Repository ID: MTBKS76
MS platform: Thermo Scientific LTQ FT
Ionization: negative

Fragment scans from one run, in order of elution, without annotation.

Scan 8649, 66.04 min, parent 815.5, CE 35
294.3 2
537.3 35
538.2 9
555.2 3
559.2 100
560.2 27
561.2 2
634.0 3
724.2 3
746.2 3
747.0 3
756.3 7
764.3 3
766.4 6
767.4 3
768.2 3
769.2 3

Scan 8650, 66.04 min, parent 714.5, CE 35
253.1 37
255.2 42
256.3 6
267.2 10
277.2 35
278.5 12
279.2 100
280.1 14
281.3 21
450.1 6
452.3 19
459.2 5
478.1 8
479.1 5
666.2 6
667.9 8
668.9 6
671.1 12

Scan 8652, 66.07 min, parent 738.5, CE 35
279.2 100
280.2 14
476.2 16

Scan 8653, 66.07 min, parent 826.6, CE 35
764.3 12
765.6 11
766.3 100
767.3 18
779.2 2
780.2 2

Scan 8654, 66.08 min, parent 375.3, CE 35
239.8 3
286.9 3
291.1 4
291.8 3
306.0 4
307.9 3
310.1 3
317.0 3
327.7 6
328.6 44
329.9 65
330.8 100
331.8 31
332.8 4

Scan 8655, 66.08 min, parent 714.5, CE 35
253.2 41
254.6 4
255.2 40
256.3 8
267.2 9
277.3 36
278.2 7
279.3 100
280.3 15
281.3 20
450.3 5
452.1 24
453.3 4
459.3 6
478.2 12
644.6 4
666.5 5
671.0 9

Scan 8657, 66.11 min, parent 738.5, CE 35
279.2 100
280.3 14
476.2 16
477.3 3

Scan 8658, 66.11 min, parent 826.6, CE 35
764.3 12
765.7 14
766.3 100
767.4 21
778.1 2
780.2 3

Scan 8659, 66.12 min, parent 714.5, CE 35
253.2 47
254.5 6
255.2 39
267.3 10
277.2 36
278.3 15
279.3 100
280.3 14
281.2 27
282.2 5
450.2 6
452.2 28
459.3 8
478.3 14
644.6 7
668.3 10
670.8 11
695.4 10

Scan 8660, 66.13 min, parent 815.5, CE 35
255.2 3
537.2 33
538.1 10
555.2 2
559.2 100
560.2 21
724.3 3
727.2 3
745.3 4
746.4 3
756.4 7
766.3 6
767.9 7
768.7 5

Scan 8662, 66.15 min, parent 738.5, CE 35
279.2 100
280.2 18
476.2 16
477.3 3

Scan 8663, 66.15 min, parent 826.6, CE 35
764.3 11
766.2 100
767.3 13
778.0 3

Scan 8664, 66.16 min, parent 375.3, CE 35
271.0 2
288.7 3
306.0 3
306.9 6
328.6 28
329.7 37
330.7 100
332.0 16
356.4 3
357.1 2

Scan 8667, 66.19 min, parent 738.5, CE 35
279.2 100
280.2 15
476.1 14
477.2 3

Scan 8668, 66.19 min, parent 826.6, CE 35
764.3 16
766.2 100
767.3 23
780.1 2

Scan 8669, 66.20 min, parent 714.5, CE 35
253.2 52
254.1 6
255.1 39
256.2 5
267.2 8
277.2 36
278.1 10
279.2 100
280.2 20
281.1 25
450.2 7
452.2 33
459.5 7
460.3 5
478.3 7
667.2 5
671.1 7
695.8 4

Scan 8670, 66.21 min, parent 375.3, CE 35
170.9 2
305.9 9
307.0 4
310.0 3
327.8 2
328.7 28
329.7 26
330.7 100
331.7 24
332.7 4
347.6 2
356.5 4
359.2 4
375.3 2

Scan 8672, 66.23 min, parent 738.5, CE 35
279.2 100
280.3 14
476.2 16
477.1 2

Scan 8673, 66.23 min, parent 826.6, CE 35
764.3 10
766.2 100
767.3 20

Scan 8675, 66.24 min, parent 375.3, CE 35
231.0 3
232.0 3
271.1 7
285.4 3
305.9 5
306.9 6
310.1 2
316.9 8
317.9 2
318.8 3
328.7 41
329.7 50
330.8 100
331.7 20
332.5 7
356.2 2
375.4 3

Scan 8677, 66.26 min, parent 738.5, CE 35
279.2 100
280.2 14
476.1 14
477.3 3
668.2 2

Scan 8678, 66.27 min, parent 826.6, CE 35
764.3 15
765.6 10
766.4 100
767.3 11
778.1 3
780.3 3

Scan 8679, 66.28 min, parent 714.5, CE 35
253.2 49
254.2 7
255.3 47
256.2 5
267.2 9
277.2 39
278.5 14
279.2 100
280.2 22
281.2 27
452.1 26
453.3 6
459.2 8
460.2 5
461.2 5
478.3 7
666.6 8
671.1 6

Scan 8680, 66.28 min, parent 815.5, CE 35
537.1 33
538.2 9
555.1 3
556.4 3
559.1 100
560.3 32
561.2 3
577.2 2
746.3 4
754.6 2
756.0 6
756.7 3
766.3 9
767.9 9
768.9 4

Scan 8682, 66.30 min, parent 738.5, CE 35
279.2 100
280.2 20
476.2 15
477.2 2

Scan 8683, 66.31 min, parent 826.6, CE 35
764.3 13
765.6 13
766.3 100
767.4 14
778.1 3
780.2 2

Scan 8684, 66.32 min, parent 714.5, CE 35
253.2 39
254.6 12
255.2 35
256.2 8
267.3 10
277.1 40
278.5 14
279.2 100
280.2 17
281.2 25
450.2 6
452.1 23
453.0 5
459.2 8
478.3 7
667.5 8
668.3 7
671.1 8

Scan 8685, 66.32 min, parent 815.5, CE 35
537.3 35
538.2 11
559.2 100
560.3 22
594.1 2
730.2 2
746.4 3
756.3 7
766.4 11
768.2 5
769.3 6

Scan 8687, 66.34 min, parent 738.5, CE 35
279.2 100
280.3 14
476.2 14
477.2 6

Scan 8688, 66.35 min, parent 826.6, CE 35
764.3 14
765.6 10
766.4 100
767.4 13

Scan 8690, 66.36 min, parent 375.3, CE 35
288.9 2
290.7 4
305.8 2
306.7 8
307.8 3
311.8 2
328.6 64
329.7 36
330.7 100
331.7 22
332.7 4
354.9 5
356.8 6
359.2 5

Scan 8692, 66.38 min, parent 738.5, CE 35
279.2 100
280.2 17
458.1 2
476.2 15
477.2 5

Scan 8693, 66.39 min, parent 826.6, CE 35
764.3 12
766.2 100
767.4 14
777.9 3

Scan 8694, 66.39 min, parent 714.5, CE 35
253.2 54
254.1 9
255.3 44
267.1 9
277.2 39
278.5 13
279.3 100
280.3 18
281.2 26
282.1 6
450.2 8
451.7 6
452.3 22
478.3 9
656.8 6
668.2 11
669.0 7
671.1 8

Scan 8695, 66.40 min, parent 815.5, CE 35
537.2 29
538.3 7
559.1 100
560.3 26
726.8 5
745.4 2
747.7 3
756.3 6
763.5 2
766.4 10
767.4 4
768.3 3
769.1 6
769.9 5
781.3 2

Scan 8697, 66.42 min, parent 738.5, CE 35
279.2 100
280.3 16
458.2 2
476.2 16
477.3 3

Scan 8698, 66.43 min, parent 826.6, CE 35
764.3 14
766.3 100
767.3 26

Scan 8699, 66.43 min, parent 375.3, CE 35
207.9 3
218.8 3
230.9 2
286.6 2
289.1 2
291.0 2
305.8 9
306.6 3
307.2 2
309.9 2
311.7 3
316.8 4
328.7 48
329.8 42
330.7 100
331.6 28
332.8 8

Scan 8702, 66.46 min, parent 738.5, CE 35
279.2 100
280.3 15
458.4 2
476.2 16
477.2 3

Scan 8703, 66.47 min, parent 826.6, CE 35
764.3 13
766.3 100
767.3 14
777.9 2

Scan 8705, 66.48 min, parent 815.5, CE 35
537.2 28
538.3 7
559.2 100
560.3 26
577.2 2
678.6 2
726.2 2
746.5 4
747.7 3
749.9 2
756.3 6
764.3 2
766.2 7
767.9 2
768.6 4
770.0 5
781.5 2

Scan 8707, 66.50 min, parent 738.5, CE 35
279.2 100
280.3 13
476.3 13
477.3 2

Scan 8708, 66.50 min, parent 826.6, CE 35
756.3 2
764.3 16
766.3 100
767.4 13
779.3 2

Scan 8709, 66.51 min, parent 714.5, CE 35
253.2 41
255.2 44
256.1 6
267.2 11
277.2 44
278.4 16
279.2 100
280.1 19
281.2 23
450.3 8
452.1 29
453.3 5
459.2 7
478.3 7
666.8 5
667.7 5
668.7 5
671.2 7

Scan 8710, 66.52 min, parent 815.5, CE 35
537.2 31
538.3 7
559.2 100
560.2 24
561.2 3
577.2 2
730.1 2
746.9 4
756.3 5
766.2 8
767.6 5
768.4 4
769.3 6

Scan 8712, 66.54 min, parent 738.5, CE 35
279.1 100
280.2 15
476.1 15
477.2 3

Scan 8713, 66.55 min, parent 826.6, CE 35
279.2 3
764.3 13
765.6 11
766.3 100
767.3 23

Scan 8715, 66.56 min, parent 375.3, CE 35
152.7 2
290.3 5
291.1 2
306.5 4
309.9 3
311.6 3
315.2 2
317.1 4
328.7 46
329.8 27
330.8 100
331.8 22
333.1 4
348.8 2
356.3 3
358.0 4
375.1 2

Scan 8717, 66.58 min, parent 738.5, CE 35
279.2 100
280.2 15
458.1 2
476.2 16
477.2 2
668.5 2

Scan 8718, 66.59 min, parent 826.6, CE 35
764.4 12
766.3 100
767.3 13

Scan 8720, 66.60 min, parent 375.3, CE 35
290.0 2
290.8 2
305.9 3
307.0 7
309.7 3
328.8 39
329.8 27
330.8 100
331.9 15
333.0 6
357.7 4
359.2 2
359.9 2

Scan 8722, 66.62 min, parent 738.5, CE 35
279.2 100
280.2 16
476.2 14
477.2 2
668.9 2

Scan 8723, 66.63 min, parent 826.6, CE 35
764.3 12
766.3 100
767.4 18
778.1 3

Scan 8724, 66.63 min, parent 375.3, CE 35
238.9 3
259.9 5
286.8 5
288.9 3
290.9 4
305.7 3
316.7 4
328.6 39
329.7 37
330.6 100
331.7 27
332.8 8
347.2 3
373.3 3

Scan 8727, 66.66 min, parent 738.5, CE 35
279.2 100
280.3 18
476.2 16
477.2 3

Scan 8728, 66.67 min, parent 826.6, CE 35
279.2 2
764.3 13
766.3 100
767.3 12

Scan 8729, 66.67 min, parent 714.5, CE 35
253.2 47
255.2 47
267.3 8
277.2 40
278.3 13
279.2 100
280.2 14
281.3 28
450.0 6
452.1 24
453.3 7
478.2 7
645.6 4
666.9 7
668.0 5
668.7 4
671.0 7
695.7 6

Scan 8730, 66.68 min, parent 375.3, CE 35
232.1 5
276.1 3
288.9 2
289.9 4
291.0 5
307.0 5
307.8 2
316.3 2
317.0 3
328.7 54
329.7 37
330.7 100
331.6 12
332.7 11
339.3 2
356.3 3

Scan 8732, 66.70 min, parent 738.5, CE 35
279.2 100
280.3 17
476.2 15
477.2 3

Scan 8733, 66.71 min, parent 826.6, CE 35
279.3 2
764.3 13
766.3 100
767.4 13
779.3 2
780.2 2
